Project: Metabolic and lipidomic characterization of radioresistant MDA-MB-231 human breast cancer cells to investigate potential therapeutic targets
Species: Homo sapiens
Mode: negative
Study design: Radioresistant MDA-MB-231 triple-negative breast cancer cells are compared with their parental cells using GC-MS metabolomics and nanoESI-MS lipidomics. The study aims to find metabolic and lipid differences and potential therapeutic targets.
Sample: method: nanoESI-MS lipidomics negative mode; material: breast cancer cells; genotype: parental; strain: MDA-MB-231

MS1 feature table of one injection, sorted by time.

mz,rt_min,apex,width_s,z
883.7,0.77,2.6e3,3,-
750.6,0.77,2.4e3,3,1
624.0,0.77,2.4e3,11,-
595.1,0.77,5.4e3,12,-
597.2,0.77,3.4e3,12,-
577.2,0.77,3.1e3,15,-
784.7,0.77,3.0e3,3,-
746.6,0.77,2.8e3,2,-
631.0,0.77,2.5e3,18,-
566.8,0.77,5.3e3,4,-
591.9,0.77,4.1e3,3,-
812.8,0.77,2.4e3,3,-
612.3,0.77,5.3e3,9,-
578.0,0.77,5.2e3,7,1
592.2,0.77,4.5e3,10,-
758.3,0.77,4.1e3,16,-
758.7,0.77,3.6e3,8,-
834.5,0.77,3.2e3,13,-
810.5,0.77,2.9e3,8,-
1063.6,0.77,2.8e3,2,1
745.6,0.77,2.6e3,12,-
616.0,0.78,5.8e3,9,1
552.2,0.78,3.7e3,11,-
575.6,0.78,3.2e3,5,-
835.9,0.78,3.0e3,2,-
1039.0,0.78,2.6e3,14,1
551.7,0.78,2.5e3,2,-
783.2,0.78,2.2e3,6,-
761.4,0.78,5.8e3,10,-
835.6,0.78,5.7e3,9,-
789.3,0.78,4.9e3,9,1
582.5,0.78,4.7e3,6,-
588.4,0.78,3.4e3,3,-
1012.5,0.78,2.2e3,4,-
608.1,0.78,4.5e3,2,-
889.6,0.78,2.9e3,8,1
883.5,0.78,2.8e3,2,-
806.2,0.78,2.5e3,7,-
506.8,0.78,2.3e3,3,-
642.0,0.78,2.3e3,9,-
